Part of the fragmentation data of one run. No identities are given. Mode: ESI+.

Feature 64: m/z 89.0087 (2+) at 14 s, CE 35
 m/z (Th)    height
-------------------
  53.0030      2895
  72.0450      9999
  75.1740      2821
  76.1773      3005
  91.8632      2890
  95.0398      3070
 112.7582      2765
 124.4945      2782
 131.3748      3634
 150.8697      2779

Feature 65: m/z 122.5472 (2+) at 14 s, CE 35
 m/z (Th)    height
-------------------
  56.9655      9999
  67.5105      1011
  70.0132       978
  79.0184      6000
  80.9484      2522
  88.0236      4516
  90.5263      2866
  99.5314      2032
 100.0246      1028
 102.0341      1795

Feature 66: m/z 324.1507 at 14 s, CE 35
 m/z (Th)    height
-------------------
 201.0459       893
 207.9621       604
 219.0566      3813
 249.9725       244
 259.9567       237
 277.9673       392
 279.0927      9999
 300.9833       231

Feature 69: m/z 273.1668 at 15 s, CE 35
 m/z (Th)    height
-------------------
 232.1092       109
 273.1668      9999

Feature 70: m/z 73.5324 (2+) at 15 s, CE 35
 m/z (Th)    height
-------------------
  56.0502      9999

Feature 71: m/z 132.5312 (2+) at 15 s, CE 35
 m/z (Th)    height
-------------------
  72.0814      9999
  88.5037      2480
  89.0025      2739
  98.0076      1932
 100.0116      1800
 100.5104      2751
 109.5155      1247
 112.0182      1931
 116.9621      1379
 117.9598      2014

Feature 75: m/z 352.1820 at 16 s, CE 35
 m/z (Th)    height
-------------------
  74.0970      9999
 201.0461       222
 219.0566       847
 279.0928      3554

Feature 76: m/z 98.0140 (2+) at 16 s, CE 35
 m/z (Th)    height
-------------------
  57.0455      9999
  57.0706      4266
  81.0314      4288
  87.6538      5416
  87.6570      4674
  91.8619      6072
  91.8642      4746
  94.6025      4131
 131.0039      4134
 131.3569      5212

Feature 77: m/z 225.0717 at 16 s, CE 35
 m/z (Th)    height
-------------------
 101.0086      1899
 119.0190      8871
 137.0293      1948
 142.0347      9999
 160.0453      2082
 161.0293      4118
 165.0507      6054
 179.0398      3496
 184.0452      3994
 202.0557      2210

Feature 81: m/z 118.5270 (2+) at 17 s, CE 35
 m/z (Th)    height
-------------------
  58.0659      1930
  59.0498       532
  60.0451      9999
  71.9409       386
  72.0450       415
  72.0814       547
  73.0484       962
 100.1123       663
 112.9670      1318
 153.9933       697

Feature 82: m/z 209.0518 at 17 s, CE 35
 m/z (Th)    height
-------------------
 103.9831       766
 121.9935      2289
 126.9987       893
 140.0038       818
 144.0323       387
 145.0093      9999
 163.0198      4982
 168.0252      7431
 186.0358      2473
 209.0517      1765

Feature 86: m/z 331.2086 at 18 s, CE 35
 m/z (Th)    height
-------------------
 119.0191        57
 131.9614        82
 142.0348       260
 149.9718        73
 165.0508       134
 256.8813        55
 266.9094        55
 284.8759       170
 307.8921       117
 331.2085      9999

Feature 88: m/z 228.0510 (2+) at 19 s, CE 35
 m/z (Th)    height
-------------------
 112.9670      3462
 142.0348      3418
 149.9871      8451
 164.0208      2641
 165.0508      2445
 201.0461      2973
 205.0351      6215
 216.5431      5688
 219.0567      9999
 228.0510      3796

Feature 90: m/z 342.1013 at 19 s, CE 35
 m/z (Th)    height
-------------------
 301.0746      9999
 319.0847       204
 342.1010      1617

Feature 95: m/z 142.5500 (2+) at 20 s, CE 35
 m/z (Th)    height
-------------------
  56.9655      4143
  61.0291      3188
  70.0132      2342
  79.0184      9901
  88.0236      5717
  90.5263      9999
  99.5315      4948
 102.0341      6684
 102.0916      2832
 111.0393      3423

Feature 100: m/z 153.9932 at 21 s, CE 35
 m/z (Th)    height
-------------------
  57.0706       812
  71.9409      1448
  89.0025       781
  90.0013      1135
 112.0182      1493
 112.9670      1196
 113.0169      3374
 113.1075      9999
 117.9596       854
 119.9572      1459

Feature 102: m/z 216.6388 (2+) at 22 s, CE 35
 m/z (Th)    height
-------------------
  69.0705      9999
 111.1170      3637
 133.9301      2659
 147.0500      1631
 151.9408      3932
 157.0411      2446
 170.0659      2650
 174.9567      3168
 193.0819      1488
 235.1022      3055

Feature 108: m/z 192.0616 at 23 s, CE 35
 m/z (Th)    height
-------------------
  82.0143       952
  86.9931       948
 100.0246      2242
 105.0035       723
 110.0088      1750
 123.0403       835
 128.0192      9999
 146.0296      1861
 151.0350      8007
 169.0455       860

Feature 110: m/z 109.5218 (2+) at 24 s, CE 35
 m/z (Th)    height
-------------------
  86.5061      3711
  87.6560      8363
  95.5112      3444
  98.0138      3120
 112.9670      9999
 118.9355      3730
 130.9774      5659
 195.8521      2900
 197.2275      2893
 201.9190      3418

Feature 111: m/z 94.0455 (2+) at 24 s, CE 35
 m/z (Th)    height
-------------------
  70.4468      7275
  71.0298      8622
  87.6534      9071
  87.6558      9999
  87.6593      6313
 100.1610      6640
 116.1563      6279
 135.1257      6342
 145.9111      7367
 158.9748      7055

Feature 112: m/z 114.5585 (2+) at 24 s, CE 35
 m/z (Th)    height
-------------------
  62.0245       883
  71.0297      9999
  71.5300      1294
  74.0970      1333
  80.0349      2186
  82.5376      7758
  83.0377       819
  91.5428      1132
  94.0455      3547
 100.0246       841

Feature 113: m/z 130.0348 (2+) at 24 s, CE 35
 m/z (Th)    height
-------------------
  71.9408       593
  77.5008      1269
  86.5061      9999
  89.0087       924
  95.5112      1539
  98.0139      7231
  98.5155       570
 109.5218      3188
 112.9670      9364
 153.9932      1532

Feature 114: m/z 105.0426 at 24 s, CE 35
 m/z (Th)    height
-------------------
  64.0164      9999
  94.0157       203

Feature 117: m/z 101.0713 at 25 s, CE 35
 m/z (Th)    height
-------------------
  60.0451      9999

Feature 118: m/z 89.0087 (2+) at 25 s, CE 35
 m/z (Th)    height
-------------------
  54.9595      2474
  57.0536      2476
  72.0450      9999
  72.0813      2612
  79.5091      2451
  96.7068      2616
 120.3539      2759
 122.2900      2478
 141.0358      2737
 157.1699      2553

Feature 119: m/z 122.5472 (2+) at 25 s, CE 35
 m/z (Th)    height
-------------------
  56.9655      9999
  67.5105       960
  70.0132       950
  79.0184      5268
  80.9484      1460
  88.0236      3696
  90.5263      4419
  99.5315      4191
 102.0341      1284
 111.0394      1294

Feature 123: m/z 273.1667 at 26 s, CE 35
 m/z (Th)    height
-------------------
 232.1094       113
 273.1666      9999

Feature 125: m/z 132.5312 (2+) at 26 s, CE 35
 m/z (Th)    height
-------------------
  72.0814      9999
  88.5037      3942
  89.0025      3093
  90.9771      2524
  91.0548      1965
  98.0076      3110
 100.0115      3161
 100.5103      4074
 112.0181      5024
 117.9596      3615

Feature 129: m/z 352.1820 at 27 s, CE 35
 m/z (Th)    height
-------------------
  74.0970      9999
 219.0566       623
 279.0927      3044

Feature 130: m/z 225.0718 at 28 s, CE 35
 m/z (Th)    height
-------------------
 101.0086      2353
 119.0190      9999
 137.0293      1950
 142.0348      9950
 160.0453      2179
 161.0293      3669
 165.0507      4882
 179.0398      3025
 184.0452      2959
 202.0557      1631

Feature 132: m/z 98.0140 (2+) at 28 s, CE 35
 m/z (Th)    height
-------------------
  57.0454      9999
  69.3423      4926
  84.1277      4846
  87.6584      9838
  87.6609      6474
 106.3017      4737
 110.5058      4783
 127.7792      4706
 157.3361      5020
 159.8598      4989

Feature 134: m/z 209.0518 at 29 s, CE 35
 m/z (Th)    height
-------------------
 103.9831       831
 121.9935      2461
 126.9987       803
 140.0038       848
 145.0093      9999
 163.0198      4714
 168.0252      5703
 186.0358      2149
 187.0561       321
 209.0517      1218

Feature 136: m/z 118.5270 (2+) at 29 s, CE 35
 m/z (Th)    height
-------------------
  58.0659      1737
  59.0498       472
  60.0451      9999
  71.9409       471
  72.0450       698
  72.0814       460
  73.0484       506
 100.1123       986
 112.9670      2118
 130.9772       445

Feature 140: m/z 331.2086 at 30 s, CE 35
 m/z (Th)    height
-------------------
  98.9845        54
 131.9613        68
 142.0348       149
 149.9716        64
 165.0507       111
 266.9100        65
 284.8759       281
 307.8919       171
 331.2085      9999

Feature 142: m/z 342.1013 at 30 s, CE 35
 m/z (Th)    height
-------------------
 101.0600       235
 301.0748      9999
 319.0855       252
 342.1012      1649

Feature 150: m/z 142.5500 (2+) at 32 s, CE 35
 m/z (Th)    height
-------------------
  56.9655      4394
  61.0291      4255
  70.0132      2098
  79.0184      9999
  88.0236      6318
  90.5263      9945
  99.5314      5786
 102.0341      6806
 102.0916      4326
 111.0393      3589

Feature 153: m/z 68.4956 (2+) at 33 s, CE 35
 m/z (Th)    height
-------------------
  70.6071      4586
  85.5912      4794
  87.6596      9999
  91.8629      7447
  92.0211      4736
  93.8212      4830
 107.6431      4446
 110.3796      5322
 117.5621      4599
 131.2738      4944

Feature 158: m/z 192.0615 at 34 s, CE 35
 m/z (Th)    height
-------------------
  82.0143      1076
  86.9932      1022
 100.0247      2234
 105.0035       925
 110.0089      1667
 123.0404      1132
 128.0192      9999
 146.0296      1797
 151.0351      7851
 169.0456       831

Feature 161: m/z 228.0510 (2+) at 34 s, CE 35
 m/z (Th)    height
-------------------
  95.0859      3221
 112.9670      3213
 142.0347      3554
 149.9870      7880
 164.0208      3837
 165.0506      3160
 205.0353      5079
 216.5430      4275
 219.0567      9999
 228.0510      4067

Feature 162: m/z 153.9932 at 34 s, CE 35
 m/z (Th)    height
-------------------
  57.0706       526
  71.9409       760
  90.0012       603
  96.0812       465
 112.0182      1091
 112.9669       798
 113.0169      1378
 113.1075      9999
 117.9597       690
 119.9572       709

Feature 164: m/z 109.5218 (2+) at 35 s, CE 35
 m/z (Th)    height
-------------------
  51.4200      1922
  71.9408      1950
  81.0167      2102
  86.5060      6962
  87.6546      3606
  87.6569      3591
 112.9670      9999
 153.9932      2729
 191.2660      1963
 195.9522      2208

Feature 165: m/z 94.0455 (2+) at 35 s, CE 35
 m/z (Th)    height
-------------------
  54.8335      4509
  60.4464      4023
  61.1767      3696
  87.6580      9999
  87.6604      4487
  91.8622      4760
 110.2630      4804
 127.9821      3999
 130.9593      4082
 131.4419      4260

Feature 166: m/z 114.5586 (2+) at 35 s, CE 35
 m/z (Th)    height
-------------------
  71.0297      9999
  71.5299      1039
  74.0606      1813
  74.0970      4179
  80.0349      2138
  82.5376      7197
  83.0377      1084
  91.5428      1000
  94.0455      3347
 100.0246       912

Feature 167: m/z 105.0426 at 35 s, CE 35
 m/z (Th)    height
-------------------
  64.0165      9999
  93.9986       204

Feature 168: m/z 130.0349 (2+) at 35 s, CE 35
 m/z (Th)    height
-------------------
  71.9408       490
  77.5008      1295
  86.5061      9999
  87.0077       495
  89.0087      1102
  95.5113      1243
  98.0139      7548
 109.5218      3418
 112.9670      8012
 153.9931      1283

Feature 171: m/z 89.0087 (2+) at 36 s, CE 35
 m/z (Th)    height
-------------------
  55.7731      2439
  70.6125      2613
  71.7588      2433
  72.0450      9999
  75.5105      2479
  91.8630      2481
 109.3255      2521
 131.0459      2872
 147.3026      2710
 173.6545      2972

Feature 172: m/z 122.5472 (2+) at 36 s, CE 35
 m/z (Th)    height
-------------------
  56.9655      9999
  70.0133      1053
  79.0184      5322
  81.5211      1226
  88.0236      2462
  90.5263      4265
  91.8631      1164
  99.5315      1910
 102.0342      1406
 111.0395      1252

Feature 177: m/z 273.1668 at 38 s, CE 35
 m/z (Th)    height
-------------------
 232.1092       111
 273.1667      9999

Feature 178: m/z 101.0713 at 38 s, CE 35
 m/z (Th)    height
-------------------
  60.0451      9999

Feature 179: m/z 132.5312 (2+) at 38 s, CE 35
 m/z (Th)    height
-------------------
  72.0814      9999
  88.5037      2795
  89.0024      2866
  91.0547      1755
  98.0076      1953
 100.0114      2815
 100.5102      4480
 112.0181      3835
 117.9597      2885
 158.9858      1405

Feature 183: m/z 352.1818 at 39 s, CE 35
 m/z (Th)    height
-------------------
  74.0970      9999
 201.0460       233
 219.0566       686
 279.0928      2408

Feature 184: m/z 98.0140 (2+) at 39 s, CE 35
 m/z (Th)    height
-------------------
  57.0455      9999
  57.0707       777
  87.6582       811
  87.6616      1023
  91.8635      1426
 110.2857       826
 137.6850       780
 163.6407       889
 188.0556       786
 196.4624       794

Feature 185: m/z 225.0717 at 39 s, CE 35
 m/z (Th)    height
-------------------
 101.0086      2007
 119.0190      9110
 137.0293      2031
 142.0347      9999
 160.0452      2145
 161.0293      3757
 165.0506      5449
 179.0397      3078
 184.0452      3637
 202.0557      1783

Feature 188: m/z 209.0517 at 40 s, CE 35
 m/z (Th)    height
-------------------
 103.9831       687
 121.9935      1937
 126.9987       810
 140.0038       723
 145.0092      9999
 163.0197      5224
 168.0252      7880
 186.0357      2619
 187.0561       371
 209.0517      1911

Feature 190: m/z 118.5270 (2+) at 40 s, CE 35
 m/z (Th)    height
-------------------
  58.0658      1533
  59.0499       424
  60.0451      9999
  72.0450       402
  72.0814       378
  73.0483       612
 100.0395       493
 100.1122       801
 112.9670       921
 153.9931       362

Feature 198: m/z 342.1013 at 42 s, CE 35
 m/z (Th)    height
-------------------
 301.0748      9999
 319.0855       212
 342.1013      1783

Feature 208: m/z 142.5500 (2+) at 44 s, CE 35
 m/z (Th)    height
-------------------
  56.9655      4067
  61.0291      3300
  70.0132      2041
  79.0184      9828
  88.0236      6015
  90.5263      9999
  99.5314      5639
 102.0341      6396
 102.0916      3305
 111.0393      3430

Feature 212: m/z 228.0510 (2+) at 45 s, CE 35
 m/z (Th)    height
-------------------
 116.9518      4088
 142.0348      4075
 149.9871      7822
 163.9647      5021
 164.0208      7057
 186.9807      4047
 205.0352      7830
 216.5431      6524
 219.0567      9999
 228.0509      7514

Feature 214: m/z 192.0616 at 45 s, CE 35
 m/z (Th)    height
-------------------
  82.0143       995
  86.9932       919
 100.0247      2485
 105.0035       868
 110.0088      1799
 123.0404       981
 128.0192      9999
 146.0296      1964
 151.0351      7826
 169.0456       965

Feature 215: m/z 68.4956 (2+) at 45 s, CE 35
 m/z (Th)    height
-------------------
  54.6470      5424
  81.0780      5255
  87.6587      9615
  91.8618      9999
  91.8642      7369
 110.1322      5803
 110.4807      5442
 116.2778      5196
 131.3104      5109
 131.3611      4954

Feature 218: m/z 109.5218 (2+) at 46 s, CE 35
 m/z (Th)    height
-------------------
  80.9533      2458
  86.5060      3828
  87.6519      4838
  87.6546      4304
  98.0140      4931
 107.4736      2458
 112.9671      9999
 153.9926      2531
 173.5820      2837
 192.3762      2617

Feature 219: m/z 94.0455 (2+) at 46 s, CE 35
 m/z (Th)    height
-------------------
  62.4547      4402
  63.0651      4385
  63.7546      4445
  74.5669      4449
  87.6544      9999
  87.6570      5755
 131.1101      5030
 131.3195      4566
 156.2437      4969
 158.9743      4617

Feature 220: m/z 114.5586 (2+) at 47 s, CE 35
 m/z (Th)    height
-------------------
  62.0245       775
  71.0298      9999
  71.5300      1083
  74.0607      1440
  74.0971      2719
  80.0349      2098
  82.5376      7387
  91.5428      1110
  94.0455      3696
 100.0247       815

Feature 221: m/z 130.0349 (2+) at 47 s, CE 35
 m/z (Th)    height
-------------------
  77.5008      1346
  86.5061      9999
  87.0078       469
  89.0087      1321
  95.5113      1394
  98.0139      8446
  98.5156       544
 109.5218      3840
 112.9670      7709
 153.9932      1521

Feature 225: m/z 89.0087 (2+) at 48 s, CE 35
 m/z (Th)    height
-------------------
  53.0030      3350
  72.0450      9999
  81.0536      3486
  83.1835      4074
  84.6068      3222
  94.0330      3506
  94.1139      3245
 110.6099      3396
 119.1712      3263
 177.4267      3782

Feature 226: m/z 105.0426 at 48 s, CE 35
 m/z (Th)    height
-------------------
  55.0021       204
  64.0165      9999
  65.0138       203
  81.1125       240
  93.9472       221
  94.9761       233

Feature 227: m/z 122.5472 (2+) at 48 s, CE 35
 m/z (Th)    height
-------------------
  56.9655      9999
  70.0131       974
  79.0184      3589
  80.9484      1898
  88.0236      2898
  90.5263      3479
  91.8619       682
  99.5314      2340
 102.0341      2245
 111.0393      1053

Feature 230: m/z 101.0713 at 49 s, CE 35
 m/z (Th)    height
-------------------
  60.0451      9999

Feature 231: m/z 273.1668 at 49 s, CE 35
 m/z (Th)    height
-------------------
 232.1093        96
 273.1667      9999

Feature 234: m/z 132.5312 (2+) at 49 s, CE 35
 m/z (Th)    height
-------------------
  72.0814      9999
  73.0654       249
  88.5037       509
  89.0024       381
 100.0114       382
 100.5102       384
 111.5193       260
 112.0180       476
 117.9598       523
 158.9859       294

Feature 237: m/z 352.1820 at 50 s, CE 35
 m/z (Th)    height
-------------------
  74.0970      9999
 219.0567       327
 279.0928      2411

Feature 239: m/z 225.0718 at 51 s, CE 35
 m/z (Th)    height
-------------------
 101.0087      2041
 119.0191      9970
 137.0294      2071
 142.0348      9999
 160.0454      2301
 161.0294      4038
 165.0508      6157
 179.0399      3352
 184.0453      3969
 202.0559      2248

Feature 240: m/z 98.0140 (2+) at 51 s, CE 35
 m/z (Th)    height
-------------------
  54.9604       220
  56.0502       394
  57.0455      9999
  70.0658       345
  87.6570       450
  87.6593       255
 107.2281       213
 110.3974       225
 136.6312       202
 196.5217       258

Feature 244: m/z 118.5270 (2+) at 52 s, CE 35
 m/z (Th)    height
-------------------
  58.0659      2304
  59.0499       514
  60.0451      9999
  72.0450       956
  72.0814       654
  73.0484       546
  87.6579       342
 100.0397       958
 100.1124      1241
 112.9670       853

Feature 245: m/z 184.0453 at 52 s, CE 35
 m/z (Th)    height
-------------------
  60.9513      1483
  73.0655      1137
  74.0971      1066
 101.9773      1926
 112.9669      1321
 119.9878      9999
 137.9981      8036
 143.0035      6420
 161.0141      6220
 162.0081       701

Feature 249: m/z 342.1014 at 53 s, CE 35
 m/z (Th)    height
-------------------
 301.0747      9999
 342.1011      1777

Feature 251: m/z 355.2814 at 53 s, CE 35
 m/z (Th)    height
-------------------
  74.0971      1498
 220.9046      1667
 238.9151      4865
 261.9310      1472
 280.9257      1203
 290.9098      1849
 308.9205      2289
 313.9260      1913
 331.9365      1440
 355.2813      9999

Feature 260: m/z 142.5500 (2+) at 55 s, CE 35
 m/z (Th)    height
-------------------
  56.9655      3589
  70.0132      2386
  79.0184      9999
  81.5210      1990
  88.0236      5248
  90.5263      9726
  99.5315      4523
 102.0342      7245
 111.0394      2990
 122.5472      1979

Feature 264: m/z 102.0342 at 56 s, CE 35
 m/z (Th)    height
-------------------
  60.0451      9999
  61.0291      4004
  61.0403      2453
  61.0421      1483
  61.0485      8759

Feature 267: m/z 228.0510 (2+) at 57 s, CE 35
 m/z (Th)    height
-------------------
 112.9670      3977
 116.9518      3136
 149.9871      6521
 163.9648      3123
 164.0208      2964
 186.9807      3201
 205.0352      5145
 216.5432      4771
 219.0567      9999
 228.0511      4818

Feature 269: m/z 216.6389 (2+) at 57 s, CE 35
 m/z (Th)    height
-------------------
  69.0705      9999
  91.9038      3366
 132.9299      4239
 133.9299      7081
 150.9404      3810
 151.9405      8691
 157.0412      4285
 173.9562      4126
 174.9565      7904
 175.0450      4556

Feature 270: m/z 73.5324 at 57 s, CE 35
 m/z (Th)    height
-------------------
  55.2103      1838
  55.2612      1617
  56.0503      9999
  58.0659      3122

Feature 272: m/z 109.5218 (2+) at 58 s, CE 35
 m/z (Th)    height
-------------------
  70.6017      4174
  70.6521      4394
  86.5062      6806
  87.6560      8642
  87.6583      4565
 112.9670      9999
 122.5809      3650
 131.3820      3735
 143.9682      3794
 196.2186      3933

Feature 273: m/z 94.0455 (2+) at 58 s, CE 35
 m/z (Th)    height
-------------------
  87.6548      9999
  87.6573      7919
  91.8630      5766
 105.0279      4553
 110.2912      4748
 113.7545      4816
 114.0864      4465
 131.3067      5039
 139.2984      4265
 158.2442      4841

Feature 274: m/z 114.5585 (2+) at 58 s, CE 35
 m/z (Th)    height
-------------------
  71.0297      9999
  71.5299      1048
  74.0606      1284
  74.0970      3457
  80.0349      2367
  82.5375      6869
  83.0377       786
  91.5428      1037
  94.0454      3466
 100.0246      1001

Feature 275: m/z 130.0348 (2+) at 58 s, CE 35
 m/z (Th)    height
-------------------
  71.9408       544
  77.5008      1242
  86.5061      9999
  89.0087      1450
  95.5112      1431
  98.0139      8549
  98.5155       515
 109.5218      4421
 112.9670      7978
 153.9932      1693

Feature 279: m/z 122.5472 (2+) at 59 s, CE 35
 m/z (Th)    height
-------------------
  56.9655      9999
  70.0132      1172
  79.0184      6220
  80.9484      1204
  81.5211      1039
  88.0236      5417
  90.5264      4459
  99.5316      3089
 102.0341      1075
 111.0393      1283

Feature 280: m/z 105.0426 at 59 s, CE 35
 m/z (Th)    height
-------------------
  58.6155       207
  62.8789       202
  63.5559       212
  64.0165      9999
  69.5286       237
  72.1791       232
  72.2431       250
  75.5655       204
  87.6571       592
  96.3392       250

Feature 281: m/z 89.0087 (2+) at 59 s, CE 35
 m/z (Th)    height
-------------------
  72.0451      7267
  75.9802      2938
  91.8616      9999
  94.0702      3554
  94.1237      3182
  97.0051      3135
 115.5599      2886
 128.8791      2995
 130.8405      2942
 167.0579      3437

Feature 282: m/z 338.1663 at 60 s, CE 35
 m/z (Th)    height
-------------------
  59.0611      2215
  60.0815      9999
  89.9068       396
 130.9328       850
 148.9433      1010
 171.9592       918
 219.0567      1222
 273.9726       386
 279.0928      7636
 291.9831       562

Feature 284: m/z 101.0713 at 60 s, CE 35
 m/z (Th)    height
-------------------
  60.0451      9999

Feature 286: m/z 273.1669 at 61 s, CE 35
 m/z (Th)    height
-------------------
 232.1098        80
 273.1668      9999

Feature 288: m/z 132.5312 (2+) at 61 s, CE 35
 m/z (Th)    height
-------------------
  72.0814      9999
  88.5037      1215
  89.0025      1250
  91.0546      1273
 100.0114      1852
 100.5103      2103
 111.5193      1289
 112.0181      2152
 117.9596      1329
 158.9859      1106

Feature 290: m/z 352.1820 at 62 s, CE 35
 m/z (Th)    height
-------------------
  74.0970      9999
 219.0566       329
 279.0927      2135

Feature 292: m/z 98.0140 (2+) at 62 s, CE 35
 m/z (Th)    height
-------------------
  56.0502       289
  57.0455      9999
  87.6520       366
  91.8620       399

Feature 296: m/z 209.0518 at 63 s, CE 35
 m/z (Th)    height
-------------------
 103.9831       767
 112.9670       564
 121.9935      2348
 126.9987       811
 140.0039       793
 145.0093      9999
 163.0198      5102
 168.0252      6337
 186.0358      2345
 209.0517      1317

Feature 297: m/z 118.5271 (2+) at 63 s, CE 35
 m/z (Th)    height
-------------------
  58.0659      1670
  60.0451      9999
  72.0451       632
  72.0814       557
  73.0484       396
  76.0399       402
 100.0397       511
 100.1124       954
 112.9671      1084
 153.9932       471

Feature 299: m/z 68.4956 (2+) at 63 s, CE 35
 m/z (Th)    height
-------------------
  61.6740      4353
  70.6897      4985
  81.2023      3865
  87.6535      7954
  87.6561      8060
  91.8630      9999
  94.0946      3988
  94.1406      4191
 114.2984      3928
 131.6184      4536

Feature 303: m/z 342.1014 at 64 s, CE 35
 m/z (Th)    height
-------------------
 130.9328       203
 150.9405       213
 301.0748      9999
 319.0852       264
 342.1013      1720

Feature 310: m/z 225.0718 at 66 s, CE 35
 m/z (Th)    height
-------------------
 101.0086      2241
 119.0191      9315
 137.0294      2074
 142.0348      9999
 160.0453      2304
 161.0294      3679
 165.0508      5917
 179.0398      3239
 184.0453      3967
 202.0558      1992

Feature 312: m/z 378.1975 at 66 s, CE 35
 m/z (Th)    height
-------------------
 100.1124      1658
 148.9434       214
 201.0458       412
 219.0567      1853
 279.0928      9999

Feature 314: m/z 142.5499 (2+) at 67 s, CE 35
 m/z (Th)    height
-------------------
  56.9655      4462
  70.0132      2231
  79.0184      9999
  88.0236      6142
  90.5263      9066
  99.5315      5009
 102.0341      6244
 102.0916      3940
 111.0394      3613
 122.5472      1976

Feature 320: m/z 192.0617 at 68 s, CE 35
 m/z (Th)    height
-------------------
  82.0143      1189
  86.9932      1019
 100.0247      2380
 105.0035       925
 110.0089      1980
 123.0404      1156
 128.0192      9999
 146.0296      1637
 151.0351      7514
 169.0456       801

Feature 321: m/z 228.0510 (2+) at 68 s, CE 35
 m/z (Th)    height
-------------------
  95.0859      4243
 109.1013      2707
 112.9670      2790
 116.9518      4113
 118.9676      2627
 149.9872      7499
 163.9648      2658
 175.1478      2817
 219.0567      9999
 228.0513      3056

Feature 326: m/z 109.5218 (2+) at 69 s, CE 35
 m/z (Th)    height
-------------------
  62.0059      4328
  86.5059      5288
  87.6571      9999
  91.8622      5146
  94.0287      4643
 112.9671      4699
 119.7888      4909
 131.3494      5205
 139.5663      4035
 192.8216      4243

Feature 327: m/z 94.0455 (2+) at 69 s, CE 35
 m/z (Th)    height
-------------------
  74.2155      5078
  81.0489      5104
  85.2403      5873
  87.6607      8290
  87.6630      9999
 109.1160      5940
 115.6496      5208
 159.1360      5731
 168.4369      5813
 174.6010      5417

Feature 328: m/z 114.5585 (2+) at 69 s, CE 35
 m/z (Th)    height
-------------------
  62.0244       876
  71.0297      9999
  71.5299       988
  74.0606      3581
  74.0970      7919
  80.0349      2384
  82.5376      8720
  91.5428      1293
  94.0455      4536
 100.0246      1167

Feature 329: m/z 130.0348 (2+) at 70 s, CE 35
 m/z (Th)    height
-------------------
  71.9408       555
  77.5008      1300
  86.5061      9999
  89.0087      1277
  95.5112      1356
  98.0139      8905
  98.5156       517
 109.5218      4318
 112.9670      8866
 153.9931      1899

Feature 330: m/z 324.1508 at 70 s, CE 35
 m/z (Th)    height
-------------------
 201.0460       450
 207.9622       325
 219.0566      2237
 259.9568       293
 277.9674       433
 279.0927      9999
 300.9831       277

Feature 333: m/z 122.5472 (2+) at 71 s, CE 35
 m/z (Th)    height
-------------------
  56.9655      9999
  70.0132       699
  79.0184      4441
  80.9483      1869
  88.0237      3796
  90.5263      3574
  99.5315      2538
 102.0341      1915
 104.0709       837
 111.0395       849

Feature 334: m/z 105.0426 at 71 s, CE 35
 m/z (Th)    height
-------------------
  54.9636       233
  55.0197       210
  55.9171       208
  64.0164      9999
  87.0011       249
  93.9763       275

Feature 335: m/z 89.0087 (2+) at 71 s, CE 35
 m/z (Th)    height
-------------------
  53.0029      1227
  72.0450      9999
  91.8628      3532
 115.9764      1243
 131.3533      1316
 131.4037      1246
 134.0187      1405
 158.9437      1390
 158.9504      1320
 166.3373      1223

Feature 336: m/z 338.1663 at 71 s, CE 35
 m/z (Th)    height
-------------------
  59.0611      2866
  60.0815      9999
 130.9328       352
 148.9433       348
 171.9590       467
 201.0461       336
 219.0565      1520
 279.0927      7724
 280.0960       519

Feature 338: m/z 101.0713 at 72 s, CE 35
 m/z (Th)    height
-------------------
  60.0451      9999

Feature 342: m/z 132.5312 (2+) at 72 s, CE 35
 m/z (Th)    height
-------------------
  72.0814      9999
  73.0653       688
  88.5036       629
  89.0024       697
  91.0547       812
 100.0116       687
 100.5102      1163
 111.5192       636
 112.0181      1941
 117.9596       786

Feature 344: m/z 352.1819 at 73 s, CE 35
 m/z (Th)    height
-------------------
  74.0970      9999
 219.0567       544
 279.0929      2246

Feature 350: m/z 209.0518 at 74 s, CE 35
 m/z (Th)    height
-------------------
 103.9832       628
 112.9670       398
 121.9935      2108
 126.9987       717
 140.0038       829
 145.0092      9999
 163.0198      4975
 168.0252      6601
 186.0357      2536
 209.0517      1467

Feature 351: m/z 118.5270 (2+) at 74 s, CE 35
 m/z (Th)    height
-------------------
  58.0659      1723
  59.0499       463
  60.0451      9999
  72.0450       683
  72.0814       394
  73.0484       408
  76.0399       417
 100.0397       580
 100.1124      1233
 112.9670       673

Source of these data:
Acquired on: Thermo Q Exactive Orbitrap
Run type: blank
Title: Metabolomic analysis of Axon Regeneration in Xenopus laevis Retina
